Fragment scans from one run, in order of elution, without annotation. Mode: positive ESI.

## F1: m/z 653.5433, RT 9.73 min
-----
225.066 | 999
262.100 | 391
264.114 | 353
207.054 | 221
265.122 | 169
282.128 | 151
280.108 | 145
237.124 | 144
236.120 | 130
243.077 | 122
650.493 | 114
355.214 | 111
264.182 | 108
179.060 | 107
466.537 | 103
161.049 | 95
544.364 | 92
283.255 | 90
-----

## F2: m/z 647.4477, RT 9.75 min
-----
647.448 | 999
535.321 | 224
181.035 | 96
423.191 | 77
405.185 | 58
536.334 | 48
475.307 | 46
587.415 | 45
323.288 | 43
242.839 | 42
262.102 | 42
591.386 | 42
107.029 | 38
348.333 | 38
229.060 | 38
165.044 | 36
262.859 | 36
386.240 | 36
-----

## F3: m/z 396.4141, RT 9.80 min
-----
396.414 | 999
200.186 | 311
394.346 | 307
134.085 | 260
106.048 | 250
197.080 | 149
184.880 | 137
109.081 | 133
377.368 | 131
159.145 | 127
269.028 | 127
255.110 | 115
256.253 | 115
102.075 | 113
203.095 | 113
266.137 | 111
257.252 | 106
228.230 | 104
-----

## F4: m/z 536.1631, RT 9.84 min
-----
299.055 | 999
300.055 | 394
301.051 | 319
167.042 | 290
149.032 | 281
239.084 | 241
344.968 | 210
281.043 | 207
359.022 | 193
415.033 | 180
225.031 | 164
416.029 | 98
345.975 | 97
282.273 | 92
283.276 | 92
223.057 | 89
299.290 | 87
221.073 | 76
-----

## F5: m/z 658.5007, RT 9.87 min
-----
225.067 | 999
658.502 | 476
207.056 | 313
226.070 | 196
243.080 | 183
495.256 | 161
179.057 | 130
337.188 | 119
601.439 | 109
181.072 | 94
549.333 | 94
551.336 | 92
208.056 | 87
607.369 | 86
547.382 | 85
656.479 | 85
439.200 | 80
546.375 | 77
-----

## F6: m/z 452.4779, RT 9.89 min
-----
452.479 | 999
228.224 | 249
257.256 | 168
256.258 | 147
282.305 | 147
387.785 | 143
226.240 | 140
370.392 | 136
201.204 | 131
200.219 | 129
80.932 | 117
126.984 | 115
216.913 | 113
436.496 | 110
184.885 | 108
212.225 | 108
135.034 | 106
340.343 | 106
-----

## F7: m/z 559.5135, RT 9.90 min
-----
559.513 | 999
337.162 | 265
391.190 | 226
310.703 | 200
185.029 | 192
187.057 | 192
258.807 | 192
319.142 | 192
418.400 | 192
336.751 | 186
186.091 | 181
189.154 | 178
176.023 | 169
193.112 | 169
218.909 | 169
275.121 | 164
286.022 | 164
300.803 | 158
-----

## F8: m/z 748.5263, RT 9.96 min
-----
320.143 | 999
184.063 | 541
321.148 | 206
246.138 | 153
745.549 | 140
302.137 | 126
269.092 | 114
689.527 | 114
228.131 | 110
251.081 | 106
607.385 | 99
83.041 | 96
688.463 | 96
450.278 | 88
746.523 | 87
576.374 | 78
173.138 | 77
177.096 | 76
-----

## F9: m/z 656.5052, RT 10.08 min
-----
225.066 | 999
197.068 | 192
207.055 | 188
243.079 | 183
544.354 | 136
179.057 | 116
337.200 | 103
264.116 | 101
309.197 | 99
226.070 | 98
198.072 | 96
225.103 | 82
192.129 | 71
306.235 | 71
195.134 | 69
184.097 | 68
335.235 | 67
545.360 | 67
-----

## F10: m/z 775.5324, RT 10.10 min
-----
184.062 | 999
775.528 | 738
109.056 | 392
216.911 | 245
263.083 | 202
772.623 | 193
185.070 | 188
175.082 | 186
648.126 | 186
124.075 | 181
664.412 | 179
111.051 | 174
116.056 | 174
185.051 | 167
339.186 | 162
110.057 | 157
221.126 | 157
291.264 | 157
-----

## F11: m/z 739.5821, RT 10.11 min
-----
269.095 | 999
251.082 | 525
308.141 | 388
306.131 | 199
348.140 | 166
252.083 | 147
381.225 | 143
223.085 | 126
404.208 | 118
270.094 | 105
311.105 | 99
181.037 | 98
309.143 | 97
258.143 | 84
330.130 | 69
150.078 | 67
244.126 | 66
234.140 | 64
-----

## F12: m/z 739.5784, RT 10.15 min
-----
269.094 | 999
251.082 | 370
308.143 | 217
233.071 | 126
270.099 | 85
205.078 | 77
252.085 | 75
181.038 | 74
306.130 | 71
309.147 | 65
223.086 | 64
324.141 | 50
348.140 | 45
381.224 | 44
187.069 | 43
575.422 | 42
189.081 | 40
258.140 | 40
-----

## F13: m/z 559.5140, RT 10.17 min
-----
559.514 | 999
216.913 | 179
337.149 | 164
226.939 | 162
449.280 | 142
125.008 | 135
167.028 | 132
119.074 | 120
151.139 | 112
206.882 | 112
189.165 | 110
309.173 | 109
97.046 | 104
319.106 | 102
451.351 | 102
196.102 | 100
233.015 | 99
399.184 | 99
-----

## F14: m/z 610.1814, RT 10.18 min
-----
355.064 | 999
299.055 | 564
356.065 | 528
239.084 | 402
418.994 | 354
221.074 | 326
285.004 | 323
167.042 | 265
300.056 | 210
281.046 | 186
303.013 | 165
225.036 | 164
301.054 | 145
286.003 | 144
415.032 | 128
287.001 | 116
357.060 | 116
149.031 | 114
-----

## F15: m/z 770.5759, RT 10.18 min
-----
184.060 | 999
307.075 | 810
325.088 | 807
381.149 | 526
279.076 | 425
575.415 | 307
235.095 | 298
437.201 | 291
263.087 | 247
289.066 | 226
382.153 | 224
219.053 | 215
576.426 | 198
212.842 | 187
335.146 | 182
269.096 | 178
397.320 | 173
215.066 | 168
-----

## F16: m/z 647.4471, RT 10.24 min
-----
647.448 | 999
535.317 | 329
211.049 | 219
231.075 | 208
537.332 | 191
213.066 | 177
535.380 | 170
475.305 | 160
214.074 | 152
325.200 | 152
350.154 | 150
75.872 | 142
99.102 | 134
133.075 | 134
276.114 | 129
262.106 | 128
262.240 | 123
587.428 | 119
-----

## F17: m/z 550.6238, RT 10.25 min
-----
550.626 | 999
181.039 | 225
109.046 | 223
548.575 | 222
270.302 | 175
465.532 | 166
495.565 | 148
199.050 | 122
256.247 | 118
281.288 | 118
282.321 | 118
106.044 | 116
466.530 | 114
244.845 | 111
143.098 | 109
97.052 | 105
226.240 | 105
305.137 | 105
-----

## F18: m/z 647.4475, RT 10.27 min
-----
647.448 | 999
213.066 | 507
535.321 | 347
587.425 | 292
536.341 | 231
90.955 | 210
211.048 | 200
233.161 | 175
325.195 | 175
589.444 | 175
588.425 | 172
80.928 | 156
357.190 | 154
326.194 | 151
304.148 | 149
124.070 | 147
149.047 | 147
148.921 | 141
-----

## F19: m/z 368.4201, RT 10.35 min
-----
368.419 | 999
93.049 | 143
244.164 | 141
230.130 | 137
80.935 | 129
213.102 | 111
123.018 | 109
148.071 | 105
102.073 | 98
278.073 | 98
121.054 | 96
284.283 | 94
145.060 | 92
109.085 | 90
152.033 | 90
220.125 | 90
324.326 | 90
196.851 | 88
-----

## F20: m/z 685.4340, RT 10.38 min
-----
685.434 | 999
225.065 | 94
552.318 | 79
216.913 | 61
609.409 | 52
83.034 | 51
665.457 | 51
311.291 | 48
497.278 | 46
324.297 | 44
495.252 | 43
124.034 | 43
188.095 | 42
80.931 | 41
87.026 | 41
683.416 | 41
553.331 | 40
309.121 | 36
-----

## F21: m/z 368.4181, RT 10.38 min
-----
368.419 | 999
324.314 | 149
271.164 | 118
119.989 | 113
279.065 | 113
189.109 | 109
323.095 | 107
184.889 | 102
254.139 | 94
185.178 | 93
325.328 | 91
201.068 | 89
269.109 | 80
151.998 | 78
271.138 | 78
175.111 | 71
230.141 | 67
285.289 | 65
-----

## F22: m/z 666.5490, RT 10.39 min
-----
663.468 | 999
664.474 | 474
204.126 | 410
276.116 | 399
225.067 | 386
226.071 | 315
551.329 | 295
207.058 | 245
603.447 | 243
662.467 | 217
227.075 | 148
491.319 | 141
202.112 | 130
174.112 | 120
602.449 | 120
121.047 | 115
205.132 | 112
495.262 | 111
-----

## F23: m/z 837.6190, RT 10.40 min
-----
364.171 | 999
346.159 | 772
365.175 | 324
318.167 | 270
347.167 | 201
476.298 | 180
329.148 | 161
761.586 | 139
272.161 | 137
477.297 | 130
366.175 | 123
833.565 | 123
140.992 | 118
661.473 | 112
108.064 | 104
253.186 | 101
355.059 | 101
834.557 | 98
-----

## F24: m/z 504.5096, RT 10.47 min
-----
504.509 | 999
270.301 | 669
359.229 | 330
274.264 | 296
401.205 | 277
111.100 | 273
238.230 | 254
416.251 | 254
501.328 | 250
77.886 | 242
307.177 | 242
329.274 | 242
254.136 | 230
256.258 | 230
351.885 | 223
243.838 | 215
487.454 | 215
340.350 | 211
-----

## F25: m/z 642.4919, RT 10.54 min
-----
253.062 | 999
209.071 | 569
181.038 | 455
283.255 | 386
225.063 | 346
207.055 | 315
235.053 | 298
177.077 | 279
213.067 | 279
153.042 | 210
163.061 | 204
309.127 | 193
337.230 | 183
135.066 | 176
265.158 | 155
195.068 | 153
85.047 | 151
310.133 | 151
-----

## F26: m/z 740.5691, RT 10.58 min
-----
251.083 | 999
269.094 | 557
308.142 | 520
575.433 | 317
740.563 | 246
205.075 | 239
554.364 | 167
264.149 | 148
252.080 | 147
381.220 | 147
326.160 | 144
300.799 | 139
577.431 | 138
230.123 | 129
314.996 | 119
216.910 | 110
404.205 | 109
310.202 | 107
-----

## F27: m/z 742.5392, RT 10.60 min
-----
251.084 | 999
269.094 | 346
252.088 | 345
308.142 | 275
309.144 | 236
575.425 | 228
205.074 | 216
271.096 | 190
264.148 | 155
234.127 | 134
381.222 | 131
270.097 | 128
576.429 | 126
740.551 | 112
149.006 | 106
233.070 | 103
739.578 | 102
58.908 | 98
-----

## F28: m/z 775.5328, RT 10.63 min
-----
775.533 | 999
772.527 | 178
226.942 | 170
355.070 | 170
773.566 | 168
265.060 | 151
144.060 | 134
290.047 | 125
300.048 | 123
134.987 | 118
356.896 | 118
290.942 | 117
262.063 | 115
670.507 | 115
249.989 | 113
267.117 | 110
346.854 | 110
773.506 | 110
-----

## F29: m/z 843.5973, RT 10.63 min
-----
843.596 | 999
346.153 | 200
394.184 | 169
134.992 | 162
274.139 | 160
301.162 | 154
233.015 | 151
782.558 | 149
468.717 | 145
117.074 | 142
282.142 | 140
330.983 | 138
384.733 | 138
488.029 | 138
404.305 | 136
509.233 | 134
679.447 | 134
196.851 | 131
-----

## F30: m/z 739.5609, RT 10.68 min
-----
269.093 | 999
575.427 | 530
308.143 | 451
306.128 | 400
251.085 | 350
270.100 | 348
739.560 | 251
737.488 | 222
233.069 | 180
576.421 | 175
123.027 | 171
190.012 | 171
206.075 | 164
670.498 | 164
156.095 | 162
106.058 | 159
255.218 | 159
264.150 | 159
-----

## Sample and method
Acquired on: maXis
Run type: blank
Method: C18 reversed-phase, positive ESI, maXis qTOF
Study: Cross Sectional CF Sputum Samples
Accession: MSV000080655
